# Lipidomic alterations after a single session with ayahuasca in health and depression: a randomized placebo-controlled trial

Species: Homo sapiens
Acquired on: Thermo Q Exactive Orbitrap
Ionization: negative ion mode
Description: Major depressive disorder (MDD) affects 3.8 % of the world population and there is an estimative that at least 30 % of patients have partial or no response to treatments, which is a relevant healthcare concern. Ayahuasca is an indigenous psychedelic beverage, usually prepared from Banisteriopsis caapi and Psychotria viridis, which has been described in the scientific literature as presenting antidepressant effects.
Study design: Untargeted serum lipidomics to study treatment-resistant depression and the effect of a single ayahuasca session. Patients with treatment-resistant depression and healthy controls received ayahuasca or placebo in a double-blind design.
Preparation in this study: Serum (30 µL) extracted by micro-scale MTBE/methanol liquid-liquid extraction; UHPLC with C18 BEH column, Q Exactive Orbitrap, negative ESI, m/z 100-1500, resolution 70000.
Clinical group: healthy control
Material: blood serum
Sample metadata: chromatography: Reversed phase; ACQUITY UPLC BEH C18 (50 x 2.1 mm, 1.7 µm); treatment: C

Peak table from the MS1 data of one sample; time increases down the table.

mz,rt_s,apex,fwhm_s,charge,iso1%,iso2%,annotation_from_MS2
445.1869,75,8.7e5,5,1,28,-,
325.1445,77,5.7e5,5,1,22,-,
758.0470,79,6.6e5,5,1,40,17,
319.2278,81,6.0e5,5,1,24,-,C20H31O3-
339.1999,82,1.4e6,8,1,20,4,
146.9659,85,1.7e7,11,-,-,-,
156.9908,85,4.7e6,20,1,4,7,
473.2181,85,3.1e6,16,1,27,6,
199.1704,87,1.4e6,7,1,13,-,
448.1744,93,4.7e6,5,1,25,4,
445.1998,93,2.7e6,5,1,24,5,
421.1553,93,2.6e6,5,1,20,29,
468.2817,93,1.1e6,52,1,28,-,
233.1034,95,3.3e6,5,1,6,5,
293.1248,95,1.4e6,4,1,9,6,
225.1861,95,8.1e5,7,1,15,-,C14H25O2-
232.9790,102,1.3e6,241,-,-,-,
250.1449,103,6.0e5,7,1,17,-,
169.9288,104,9.4e5,53,-,-,-,
310.9022,107,1.4e6,56,-,-,-,
155.0017,108,8.5e6,413,-,-,-,
292.8916,109,1.3e6,56,-,-,-,
235.9536,109,8.2e5,61,-,-,-,
374.8945,109,6.7e5,64,-,-,-,
391.9084,110,5.4e5,44,-,-,-,
146.9659,111,2.1e7,27,-,-,-,
167.9317,111,3.1e6,52,-,-,-,
140.9734,113,7.4e5,10,-,-,-,
500.9702,114,6.3e5,7,-,-,-,
141.0169,115,3.5e8,6,1,5,1,
305.0231,115,7.6e7,4,1,8,2,
387.0262,115,6.0e7,4,1,12,2,
223.0200,115,4.7e7,5,1,6,1,
469.0293,115,3.0e7,4,1,11,3,
551.0323,115,1.6e7,4,1,16,4,
127.0013,115,1.2e7,6,1,3,1,
633.0355,115,8.9e6,3,1,16,4,
373.0104,115,7.8e6,4,1,10,-,
291.0075,115,5.8e6,4,1,9,-,
455.0137,115,4.5e6,3,1,12,-,
715.0388,115,4.1e6,3,1,18,6,
537.0166,115,3.7e6,3,1,13,-,
143.9912,115,3.2e6,4,-,-,-,
254.9611,115,2.6e6,81,-,-,-,
209.0043,115,2.2e6,4,-,-,-,
619.0199,115,1.8e6,3,1,12,-,
345.0155,115,1.7e6,5,1,12,-,
427.0184,115,1.4e6,4,1,15,-,
797.0425,115,1.3e6,3,1,19,-,
317.0367,115,1.2e6,4,1,17,14,
701.0232,115,1.2e6,3,-,-,-,
116.9725,115,1.2e6,7,-,-,-,
522.9522,115,1.1e6,5,1,19,-,
362.9817,115,1.0e6,5,-,-,-,
390.0006,115,9.2e5,3,-,-,-,
320.9969,115,8.0e5,7,-,-,-,
358.9950,115,7.9e5,3,-,-,-,
444.9845,115,7.9e5,4,-,-,-,
509.0214,115,6.9e5,4,-,-,-,
263.0127,115,6.7e5,6,-,-,-,
879.0448,115,6.7e5,3,-,-,-,
567.0062,115,6.5e5,4,-,-,-,
440.9980,115,6.5e5,3,-,-,-,
377.0583,115,6.3e5,4,-,-,-,
485.0031,115,6.2e5,5,1,21,-,
127.9965,115,6.0e5,6,-,-,-,
307.9973,115,6.0e5,3,-,-,-,
472.0035,115,5.6e5,3,-,-,-,
358.9460,116,1.5e6,7,1,12,11,
440.9490,116,1.3e6,7,1,19,-,
403.0000,116,1.1e6,6,1,15,-,
418.9670,116,1.1e6,7,1,14,-,
276.9431,116,8.7e5,7,-,-,-,
463.0124,116,7.3e5,6,-,-,-,
604.9552,116,7.1e5,4,1,31,-,
500.9162,116,5.9e5,7,-,-,-,
336.9641,116,1.2e6,9,1,13,-,
381.0092,116,8.2e5,9,-,-,-,
396.9307,117,7.7e5,16,1,18,-,
418.9130,117,7.5e5,9,-,-,-,
119.9470,119,1.1e6,207,-,-,-,
146.9659,120,2.0e7,206,-,-,-,
233.1546,120,1.9e6,7,1,15,-,
277.2174,127,2.8e6,7,1,16,-,
142.0202,132,1.9e6,9,-,-,-,
227.2017,133,6.4e6,7,1,14,1,C14H27O2-
327.2330,136,1.8e6,7,1,23,-,
143.1077,136,1.3e6,59,-,-,-,C8H15O2-
156.9908,138,7.4e6,7,1,4,7,
173.9575,144,1.2e6,180,-,-,-,
155.9469,147,5.9e5,235,-,-,-,
143.1077,148,1.2e6,23,-,-,-,C8H15O2-
253.2173,150,1.1e7,7,1,17,1,
233.9242,157,7.9e5,175,-,-,-,
374.8946,160,7.1e5,82,-,-,-,
303.2330,162,3.9e6,7,1,21,2,
205.1597,165,1.4e6,5,1,17,-,
310.9021,170,1.8e6,168,-,-,-,
292.9460,176,5.6e5,142,-,-,-,
370.8687,176,7.9e5,118,-,-,-,
